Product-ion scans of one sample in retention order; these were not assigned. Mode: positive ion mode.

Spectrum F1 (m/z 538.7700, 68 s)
244.1254	999
246.1243	465
305.1346	465
433.5044	438
458.1567	438
391.7698	397
536.2999	397
470.7104	390
348.0967	383
402.0114	376
240.1309	370
355.1289	370
535.2667	370
377.1765	363

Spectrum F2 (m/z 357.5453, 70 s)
254.1598	999
162.1042	766
227.1011	653
244.1241	500
253.1056	453
196.1228	433
153.0991	426
249.0930	426
313.1838	426
351.2224	426
340.1288	413
331.2203	406
86.0988	393
155.0884	393

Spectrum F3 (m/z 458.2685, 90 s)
203.0959	999
126.0502	516
162.0366	508
110.0662	491
215.1328	450
157.1256	418
217.0700	410
120.0540	401
120.0824	393
268.1583	393
380.2390	393
201.1136	385
240.8158	385
403.1690	385

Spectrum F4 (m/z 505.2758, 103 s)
241.0795	999
354.8365	694
441.0010	694
386.9841	673
341.1826	652
244.0934	599
403.2250	579
243.1897	568
266.1649	568
261.1479	547
319.1801	536
401.2100	526
380.2312	515
322.0585	494

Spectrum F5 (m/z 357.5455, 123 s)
162.1074	999
254.1541	786
319.3790	366
268.1060	360
201.1192	341
231.0916	335
300.1090	323
151.1114	311
258.1420	305
91.0455	299
129.0702	292
102.0457	286
276.1501	286
187.1064	268

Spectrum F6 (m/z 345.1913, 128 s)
129.0953	999
343.1998	684
146.1154	629
81.9283	574
171.1081	574
127.0770	564
247.1682	555
228.9979	546
148.0554	518
161.0935	518
178.0663	518
198.1678	518
273.1206	518
102.0479	509

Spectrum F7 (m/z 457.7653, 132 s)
360.7012	999
244.1231	933
244.0838	734
312.1679	734
312.1069	695
409.2290	695
215.1321	681
380.2264	628
207.1032	596
409.7302	562
416.7190	470
156.0996	457
98.0536	437
390.6792	437

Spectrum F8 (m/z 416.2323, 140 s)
187.0656	999
159.0693	963
245.1015	763
391.2027	654
331.8250	636
362.2425	636
219.1286	627
382.2005	627
381.2249	599
372.8496	590
88.8997	572
348.1930	572
229.1159	554
120.0749	545

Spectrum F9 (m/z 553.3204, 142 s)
519.2363	999
547.6329	982
157.0898	622
360.1408	590
449.0218	573
457.2335	573
547.3134	549
272.1219	540
505.2540	540
520.7686	524
486.8304	516
508.7393	516
457.1953	508
369.1523	500

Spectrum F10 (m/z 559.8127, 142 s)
357.2184	999
519.7475	910
203.0976	891
556.7946	738
551.8001	675
337.1443	611
508.2458	573
550.8047	528
558.3051	433
390.7155	414
548.7790	414
390.2005	401
217.1249	395
484.2439	395

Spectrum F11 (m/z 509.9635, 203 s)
132.0970	999
229.1488	916
247.0708	892
201.1209	850
378.1992	725
185.1621	660
263.1286	606
244.1344	571
199.1727	565
129.0971	559
265.1088	541
227.1721	523
417.2837	518
376.6792	446

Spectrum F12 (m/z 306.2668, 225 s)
146.1103	999
244.2225	834
154.0457	392
230.1067	337
120.0735	326
177.0850	309
102.0839	298
255.1192	298
171.0062	287
114.0811	281
196.9845	276
121.1004	270
184.0005	270
200.1967	265

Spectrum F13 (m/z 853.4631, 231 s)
437.1929	999
243.1680	434
279.1305	421
809.0848	303
816.0377	287
459.7977	270
692.8057	257
572.2687	253
631.3108	249
343.7635	236
233.1014	228
420.2360	228
326.1561	223
482.2797	223

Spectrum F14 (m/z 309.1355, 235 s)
120.0714	999
106.0682	576
263.0837	540
288.2009	540
130.1008	468
176.1121	468
203.9478	468
292.9012	450
206.0330	423
138.0035	396
214.9081	387
153.0203	378
161.0857	360
186.1389	360

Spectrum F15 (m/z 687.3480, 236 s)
263.1331	999
438.1960	707
334.1413	652
437.1931	439
628.2051	408
272.1609	402
666.8748	396
658.3836	390
684.8010	390
537.2407	366
249.1204	360
472.2828	353
136.0704	347
481.3973	347

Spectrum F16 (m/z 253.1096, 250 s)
125.1025	999
153.0145	874
202.0654	580
146.0285	518
128.0222	500
155.0105	482
210.9856	473
138.9986	455
107.0766	446
173.1254	446
251.1182	446
174.8495	437
234.9516	437
135.0730	428

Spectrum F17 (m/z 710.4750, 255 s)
437.1909	999
438.1986	568
120.0744	136
384.2257	131
605.8043	125
470.2267	122
327.7027	118
374.1915	113
271.1390	111
503.7963	109
540.3484	104
187.0982	102
254.1142	102
136.0703	101

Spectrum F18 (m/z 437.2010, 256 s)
333.8466	999
226.9577	909
258.7132	884
170.2162	794
305.1447	794
141.9391	769
275.0733	743
295.8983	743
303.1270	743
304.1228	730
160.0847	717
212.1055	705
332.8913	705
162.1276	692

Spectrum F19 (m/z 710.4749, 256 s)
437.1914	999
438.1980	608
230.1520	133
612.8860	101
403.3805	96
638.3984	89
102.0236	85
187.1418	85
455.1929	84
490.2595	82
357.1824	81
305.8646	80
440.1822	80
288.9240	78

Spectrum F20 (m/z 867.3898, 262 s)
453.1641	999
454.1777	246
455.1620	138
437.2049	108
720.4265	98
362.3600	96
738.4345	96
765.9148	92
398.2386	89
145.1596	87
234.1748	87
425.2345	86
474.2694	86
671.4191	83

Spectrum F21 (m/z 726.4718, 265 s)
312.2466	999
437.1903	289
313.2514	270
120.0743	76
438.1943	76
311.1798	62
314.2520	54
437.9436	53
268.1256	52
563.4077	52
277.1097	51
457.2795	51
601.2637	50
339.1055	49

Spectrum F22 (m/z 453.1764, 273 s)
453.1700	999
312.9301	718
238.0880	697
343.1439	635
370.8431	624
344.6640	614
211.1418	603
435.1584	552
313.0075	541
344.3186	541
129.0928	510
130.0553	510
112.0833	479
270.9772	479

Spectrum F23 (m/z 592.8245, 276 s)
217.1327	999
437.1922	582
456.2168	412
133.9781	373
576.7846	368
275.2153	362
212.1318	351
399.1881	346
438.1895	340
489.2603	335
409.3243	329
457.7266	329
89.0555	318
432.1012	318

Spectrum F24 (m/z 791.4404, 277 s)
437.1846	999
780.0358	274
187.1091	269
438.1884	252
245.1232	248
640.4210	248
788.9684	248
225.0674	235
151.0601	226
203.0736	226
230.1490	221
414.9585	221
580.3160	221
694.6708	217

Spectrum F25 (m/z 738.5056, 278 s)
437.1908	999
438.1948	473
734.5556	224
281.1383	200
389.2101	197
647.2157	180
439.2018	176
519.3113	174
604.9672	170
690.1528	170
120.0779	165
511.7809	165
226.9487	155
621.7342	155

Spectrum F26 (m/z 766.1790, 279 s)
437.1900	999
662.8321	455
438.1920	408
187.1091	324
213.0803	324
387.2109	309
400.0828	282
648.3803	282
695.7513	282
333.1927	277
566.8698	246
680.3929	246
311.9278	241
627.7313	241

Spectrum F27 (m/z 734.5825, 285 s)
184.0672	999
437.1887	853
318.2930	290
185.0689	220
186.0628	160
316.3213	156
245.1263	153
340.2797	153
628.2745	151
229.1088	146
326.1378	146
298.1063	144
456.1952	144
654.7891	139

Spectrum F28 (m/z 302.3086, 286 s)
256.2613	999
258.2685	721
189.9392	629
102.0851	573
107.0767	573
284.2905	527
108.0817	509
129.0973	490
100.9852	481
192.9563	453
98.8650	444
153.0029	435
118.0761	407
137.0049	398

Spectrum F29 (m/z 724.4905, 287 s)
437.1940	999
438.1951	236
585.5198	117
337.2700	88
201.1248	85
352.3072	85
439.1968	85
504.2518	79
607.1907	79
512.1995	76
367.1627	75
570.8556	75
239.1113	73
188.1038	72

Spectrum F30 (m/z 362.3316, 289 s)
256.2580	999
300.2850	943
212.2303	521
257.2624	415
132.0950	340
102.0831	297
146.1094	256
250.1453	228
301.2924	222
302.2968	215
238.2479	209
224.9184	206
168.1281	187
339.1315	187

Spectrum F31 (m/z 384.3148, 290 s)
161.1236	999
121.0918	917
199.0677	901
142.0625	884
307.9597	884
109.8993	868
349.2336	868
147.0234	852
206.9222	852
281.1118	835
97.0731	819
117.0602	819
374.2458	803
146.0960	786

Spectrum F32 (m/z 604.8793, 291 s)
229.1495	999
437.1806	491
230.1524	353
442.2704	342
476.9081	326
383.2716	320
127.0284	309
490.2693	309
431.0974	304
228.1196	298
129.1021	287
201.1139	287
470.3226	281
511.8809	281

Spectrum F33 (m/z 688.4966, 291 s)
274.2706	999
275.2719	168
276.2796	166
119.0752	162
214.1217	133
275.0870	131
104.0494	120
134.0543	116
250.1676	112
545.3046	112
296.2721	110
148.0748	108
339.0915	106
438.2041	106

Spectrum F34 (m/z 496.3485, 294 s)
184.0678	999
104.0995	147
124.9937	127
464.7716	96
338.2081	94
346.6869	94
430.8234	93
48.9829	91
133.0858	91
185.0710	91
229.1507	91
478.3588	91
277.0729	90
231.0290	88

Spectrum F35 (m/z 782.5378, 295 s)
368.3119	999
437.1861	411
453.1953	364
172.8164	349
327.1658	343
328.9712	338
188.0954	328
184.0678	323
369.3123	323
414.2166	323
739.4150	317
494.8775	291
541.0601	291
120.0778	281

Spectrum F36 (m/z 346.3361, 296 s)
284.2881	999
102.0817	320
240.2244	197
285.2950	181
241.2281	174
286.2951	153
321.9863	137
284.3460	134
240.2664	125
238.9879	123
241.1488	123
258.2809	123
328.3110	123
188.0844	121

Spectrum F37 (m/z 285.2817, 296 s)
106.0789	999
240.2271	759
113.0520	428
135.0762	428
121.0280	398
147.9484	398
177.8931	398
200.8903	368
100.0662	360
162.0438	360
226.2594	353
270.2787	330
275.1322	323
248.8498	308

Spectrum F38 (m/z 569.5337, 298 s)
296.2514	999
297.2559	203
298.2575	133
407.7114	77
276.2954	69
138.9680	64
275.0269	64
429.2600	64
479.5478	64
341.2814	60
476.8939	59
251.1087	58
319.9052	58
465.2653	58

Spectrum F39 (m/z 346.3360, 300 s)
284.2927	999
241.2318	693
240.2277	482
285.2925	275
240.2557	237
225.0436	168
287.9005	155
81.0445	145
208.1086	143
242.2363	140
265.1699	133
183.1729	130
328.1748	130
328.3385	130

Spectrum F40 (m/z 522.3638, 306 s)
184.0677	999
101.0732	317
99.0392	309
339.2878	291
156.0723	283
337.2761	274
341.2999	270
327.2238	257
147.0908	253
244.2611	249
449.1958	244
453.2001	240
173.0128	232
493.2287	232

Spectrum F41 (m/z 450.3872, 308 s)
300.2876	999
337.0243	610
175.0097	445
338.0236	382
393.0807	359
388.3441	317
395.0979	287
156.1197	250
357.4347	214
165.0261	208
336.9622	208
304.1449	198
355.0726	195
307.0211	191

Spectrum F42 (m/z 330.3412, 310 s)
158.0473	999
312.3230	942
315.1833	886
106.0831	830
116.9547	816
230.1190	816
286.3095	816
212.8975	802
102.0844	788
270.2777	774
137.0400	760
207.1483	760
258.0578	745
268.3050	731

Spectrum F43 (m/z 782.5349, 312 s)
368.3098	999
438.1983	291
437.1927	223
369.3181	207
518.3284	105
175.0742	92
386.6986	80
389.3008	80
268.1650	78
247.1336	75
323.3381	75
405.0770	74
184.0656	72
296.3300	71

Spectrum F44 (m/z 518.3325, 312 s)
184.0687	999
459.2406	888
124.9914	631
460.2509	438
193.1030	386
104.0991	374
470.5423	374
361.8719	362
253.0549	350
303.1950	350
71.9202	345
225.1273	339
470.9825	339
516.1430	339

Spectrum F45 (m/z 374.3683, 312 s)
312.3260	999
313.3242	700
269.3032	325
159.0469	289
150.1056	279
142.0127	274
215.0483	274
354.3313	274
356.3439	269
286.3104	264
314.3076	259
129.0974	254
143.0722	254
356.9084	238

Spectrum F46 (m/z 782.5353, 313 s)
368.3101	999
437.1891	286
369.3153	267
346.0728	123
724.3566	100
438.1927	97
706.8472	97
403.1729	95
438.2435	90
312.1458	88
711.9342	86
320.2044	84
227.0927	82
361.1831	81

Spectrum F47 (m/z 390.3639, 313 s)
328.3147	999
284.2942	488
176.1253	232
110.0640	194
176.0223	188
199.8178	188
258.9149	188
371.8707	188
232.8614	177
119.0771	174
177.0877	174
268.2918	170
287.9071	167
329.3258	167

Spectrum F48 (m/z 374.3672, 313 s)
312.3228	999
199.0956	386
246.9552	358
191.0377	353
169.0166	331
286.9323	331
201.0853	326
269.2736	310
102.0839	304
135.0765	304
313.3326	299
147.1077	293
150.1079	266
223.0810	266

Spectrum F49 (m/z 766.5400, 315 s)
437.1916	999
438.1938	451
439.2054	204
760.3135	157
272.9456	150
95.0779	145
685.7481	128
355.2934	126
394.2185	126
649.0944	123
232.0906	121
368.3147	119
499.1758	116
549.0588	116

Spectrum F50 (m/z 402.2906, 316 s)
230.1348	999
174.0724	501
231.1384	469
286.2019	460
400.3778	305
340.3570	296
383.3912	202
110.9717	188
229.2351	188
314.2227	185
312.3261	173
150.1077	170
102.0838	167
174.0976	167

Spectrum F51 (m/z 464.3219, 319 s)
292.2953	999
282.2734	565
293.2977	384
292.3226	301
355.6650	285
144.0184	281
234.0773	277
226.1312	268
95.0915	256
184.0668	252
264.2660	248
172.1634	244
256.9912	244
277.2820	231

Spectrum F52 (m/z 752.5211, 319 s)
437.1907	999
438.1933	522
439.2020	229
453.1658	129
148.0721	113
477.9549	106
199.0591	96
343.2324	95
325.1613	91
337.1479	88
423.2633	87
145.1044	85
217.1128	85
258.2142	85

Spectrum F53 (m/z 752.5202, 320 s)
437.1902	999
438.1938	287
453.1662	194
226.9426	152
219.1550	121
334.2393	113
254.0018	110
670.1407	107
519.7917	106
473.1216	104
185.0816	102
315.3030	100
535.9958	100
341.2741	98

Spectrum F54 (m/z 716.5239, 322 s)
302.3023	999
437.1939	240
303.3044	194
305.1713	99
304.2904	88
281.2751	80
554.0165	77
512.7535	71
175.0812	68
587.2861	64
296.1482	62
315.9394	62
324.2901	61
423.2059	58

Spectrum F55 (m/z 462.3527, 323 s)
282.2776	999
292.2952	494
283.2744	285
176.9855	216
396.3071	216
155.0004	206
252.2623	179
264.2653	155
402.2863	139
121.0982	134
337.0751	134
308.2841	127
128.0325	123
364.2159	123

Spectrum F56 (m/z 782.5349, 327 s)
368.3114	999
369.3153	317
437.1913	296
438.1980	76
370.3164	37
453.1602	36
369.2432	33
217.1215	31
514.7690	31
167.1129	30
203.0621	30
337.9779	28
367.8262	28
320.1686	27

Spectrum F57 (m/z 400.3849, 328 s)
400.3796	999
338.3372	899
340.3501	599
356.1828	425
279.8453	400
204.9262	393
339.3418	393
359.2043	381
136.9247	362
165.1256	356
122.0657	350
341.1234	350
383.3730	350
170.1227	343

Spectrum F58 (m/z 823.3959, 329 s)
437.1912	999
438.1950	565
412.3315	169
439.1880	130
453.1697	102
409.2874	94
388.0565	92
316.3493	89
513.1638	87
411.7544	86
119.0770	84
454.1743	84
184.0663	76
236.9011	76

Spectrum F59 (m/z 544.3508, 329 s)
437.1941	999
438.1928	440
184.0668	291
485.2695	220
127.0616	218
146.9739	200
486.2762	191
443.2927	169
144.0229	166
371.0342	153
202.0652	142
257.1313	142
437.0233	142
186.0707	129

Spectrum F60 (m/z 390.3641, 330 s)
328.3159	999
284.2887	304
329.3217	117
176.0128	92
132.0952	91
346.3203	88
285.2917	85
332.1238	82
175.0126	76
338.1131	65
101.0511	62
105.1113	61
210.0646	61
374.2720	61

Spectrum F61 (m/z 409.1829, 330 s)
119.0770	999
162.9646	899
344.2169	824
209.1285	774
329.2023	737
198.1757	637
243.1428	637
166.9946	625
123.9966	599
331.2197	562
184.0733	537
168.9724	500
217.0950	487
328.9894	462

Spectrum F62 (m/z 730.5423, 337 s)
316.3158	999
317.3187	214
437.1917	203
318.3165	158
438.1893	118
342.1014	103
316.3698	98
316.1584	88
337.1627	86
319.1583	82
184.0673	80
499.2870	80
184.0888	79
475.7301	78

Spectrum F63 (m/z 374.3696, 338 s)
312.3224	999
313.3287	273
356.3457	162
282.8687	103
266.9961	96
268.3014	94
102.0878	92
112.9739	92
154.9954	90
311.2674	89
312.1525	89
312.8911	87
172.9395	85
242.0614	85

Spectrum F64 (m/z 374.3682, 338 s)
312.3231	999
313.3237	216
269.3000	121
102.9763	115
155.0820	114
211.2052	114
150.1072	110
268.3176	110
372.3807	110
264.1185	106
270.2634	105
146.1126	97
356.3492	90
276.7155	88

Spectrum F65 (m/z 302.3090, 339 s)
109.0943	999
284.2879	774
138.9891	603
129.0633	558
258.2702	540
146.0116	531
172.0118	495
135.1087	486
154.9408	486
88.0929	468
102.0838	468
285.2897	468
209.0105	459
171.0087	450

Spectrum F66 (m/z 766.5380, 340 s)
437.1906	999
438.1962	207
352.3169	130
453.1709	63
431.1713	43
339.2927	38
101.0713	37
589.1396	36
187.1400	34
236.1153	34
421.9875	34
427.1857	34
637.3439	34
97.0985	33

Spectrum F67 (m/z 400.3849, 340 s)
338.3401	999
340.3563	221
341.3517	170
339.3387	162
381.3512	141
328.0560	133
290.1397	130
297.9796	122
169.0917	120
111.1124	116
181.0307	116
330.8474	116
329.8783	114
296.3042	109

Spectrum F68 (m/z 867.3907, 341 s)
453.1622	999
454.1667	213
451.2104	156
313.3915	129
455.1641	127
457.2416	117
461.7280	117
101.0673	115
124.8935	115
824.1223	115
411.2265	113
411.1821	111
452.3073	111
126.0480	108

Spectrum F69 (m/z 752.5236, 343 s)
437.1917	999
438.1942	503
338.2999	141
399.2156	81
439.2002	47
339.3080	39
277.1480	36
282.2802	36
483.2890	31
200.8032	30
200.8342	30
310.3065	29
278.1524	29
221.1565	28

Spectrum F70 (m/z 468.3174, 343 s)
184.0690	999
104.1001	338
466.3772	284
285.2463	254
468.3224	223
226.1431	219
245.0391	219
292.3055	211
294.3124	196
461.3215	196
159.0918	192
259.0749	192
468.3109	188
173.0756	184

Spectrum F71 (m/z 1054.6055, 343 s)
358.1678	999
359.1701	369
366.1836	250
923.5188	242
634.9246	206
584.3445	198
848.5621	198
414.1563	194
472.2661	194
325.2330	186
437.1876	182
518.3323	174
438.1933	170
638.2023	166

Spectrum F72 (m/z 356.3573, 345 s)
338.3378	999
106.0785	600
354.3321	579
340.3567	408
237.0822	202
133.0975	196
95.9549	193
247.1647	190
114.9706	181
339.3395	175
135.0696	169
180.1696	169
254.2778	166
101.9533	159

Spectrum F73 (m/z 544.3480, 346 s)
184.0685	999
485.2596	757
146.9774	505
284.2895	458
483.2428	442
437.1927	405
375.6593	379
438.2143	363
148.0673	337
104.0998	331
363.2201	321
292.9012	310
207.9938	305
528.3408	305

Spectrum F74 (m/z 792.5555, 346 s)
437.1906	999
438.1952	258
439.1950	103
375.2433	95
376.3141	71
568.6238	68
773.5538	68
244.0995	67
265.2502	67
170.1799	63
249.1486	63
378.3286	63
440.1928	63
145.1164	62

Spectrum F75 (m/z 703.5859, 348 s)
184.0688	999
437.1880	815
185.0703	196
105.0746	142
266.2880	139
104.1001	136
148.1326	133
555.2298	121
554.3020	117
338.2693	115
130.9189	113
273.1429	111
120.1237	107
197.1324	107

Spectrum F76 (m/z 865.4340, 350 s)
453.1650	999
451.2086	969
437.1935	446
452.2098	344
454.2904	220
436.2674	194
454.1683	194
553.2584	131
145.0182	127
650.2766	125
453.2053	120
251.7588	118
454.2301	118
129.0951	116

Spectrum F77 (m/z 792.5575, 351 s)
437.1922	999
378.3299	413
438.1945	261
439.1959	143
376.3201	122
396.3349	121
377.3200	111
380.3481	111
379.3390	100
420.3420	92
201.1135	78
104.1020	74
502.1231	71
289.7159	68

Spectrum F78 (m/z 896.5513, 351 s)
482.3184	999
437.1923	981
464.3113	972
339.2856	864
341.2910	630
613.8173	504
342.3131	495
530.3226	477
344.2024	468
532.3680	459
438.2017	450
814.3329	450
850.2438	450
292.9590	441

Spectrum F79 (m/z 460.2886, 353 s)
292.2924	999
418.2414	923
145.9900	877
342.2524	829
176.9870	594
171.0270	528
120.9604	519
458.3507	519
356.3562	509
231.1127	500
283.1767	500
349.0806	500
453.2466	471
349.1810	462

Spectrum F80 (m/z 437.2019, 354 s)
266.2794	999
267.2844	407
284.2872	403
155.0110	234
365.2669	178
287.1246	129
98.9752	125
288.9445	114
153.0548	112
303.1172	112
435.4327	110
116.0270	109
299.2571	109
187.9402	107

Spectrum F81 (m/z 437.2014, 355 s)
266.2802	999
267.2793	314
284.2938	248
303.1129	158
98.9760	143
155.0041	126
95.0806	102
58.0145	98
364.2766	98
150.0959	97
257.8821	95
262.1747	95
263.1291	95
422.3760	93

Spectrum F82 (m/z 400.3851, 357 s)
338.3392	999
340.3513	458
336.3224	324
398.3578	276
339.3416	266
382.3623	182
296.2917	164
351.2627	126
132.0994	122
283.2368	114
136.9305	112
351.7402	110
150.1031	107
197.9828	107

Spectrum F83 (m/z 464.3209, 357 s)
292.2974	999
184.0682	333
293.2993	323
356.3551	323
462.4190	291
310.3083	288
193.9804	237
137.1304	234
233.0649	205
289.1171	205
351.0726	205
292.8945	202
109.1060	189
141.1580	189

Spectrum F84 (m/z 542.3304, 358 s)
184.0680	999
485.2615	272
337.2683	185
146.9746	160
483.2475	160
338.2810	133
477.2291	133
109.0935	117
175.7876	111
276.1436	109
471.2501	106
197.0768	102
486.2578	97
128.0664	94

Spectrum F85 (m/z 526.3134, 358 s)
184.0692	999
341.3050	519
185.0716	257
104.1010	217
339.2849	180
256.2552	178
524.3644	173
354.2844	163
154.9999	153
234.9911	134
370.2957	132
137.1308	128
252.9726	128
465.2230	128

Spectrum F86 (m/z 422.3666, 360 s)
420.3430	999
213.9525	526
185.0764	370
314.3431	360
110.0620	311
149.0252	306
281.1384	301
132.1009	295
232.0909	290
152.8800	285
313.3330	274
359.3554	274
256.2679	263
315.3316	258

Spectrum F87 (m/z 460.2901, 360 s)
176.9862	999
292.2938	910
356.3443	910
337.2581	722
417.2349	722
180.1803	580
390.2836	553
194.9431	544
287.0201	518
311.1203	518
286.1881	508
165.0848	490
418.2354	490
183.1058	482

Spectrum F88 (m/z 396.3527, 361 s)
336.3235	999
118.9555	196
266.8239	194
138.9891	165
319.1584	163
337.3311	161
120.9734	149
150.1102	143
102.0858	134
80.9120	125
132.0962	125
303.1911	125
146.1127	123
155.0870	123

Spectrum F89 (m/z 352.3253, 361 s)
161.1335	999
136.9233	983
212.2011	922
336.3249	922
124.9912	815
122.0481	799
206.0299	799
276.0805	799
184.0652	768
323.2267	753
189.0490	722
214.9166	692
240.1429	692
310.3080	692

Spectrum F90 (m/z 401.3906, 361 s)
338.3369	999
339.3432	429
337.3313	282
382.3654	245
399.3649	232
340.3490	230
383.3671	197
336.3181	182
153.0570	152
356.3477	142
359.1364	142
399.3367	142
370.8506	140
234.2416	137

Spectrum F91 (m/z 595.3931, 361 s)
337.2664	999
352.3108	509
317.0666	411
531.3079	411
214.0658	392
266.1613	392
487.2464	379
466.2400	366
151.1431	359
440.8876	340
164.9303	333
369.0749	326
284.1250	320
501.0312	320

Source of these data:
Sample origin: Homo sapiens
MS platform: maXis
Preparation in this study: Sputum extracted sequentially with ethyl acetate then methanol, dried, redissolved in methanol; Bruker maXis qTOF, water/acetonitrile gradient with 0.1% formic acid, positive mode data-dependent MS/MS.
Clinical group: cystic fibrosis
Material: sputum
Extract: ethyl acetate then methanol
Dataset: Old Sputum Longitudinal
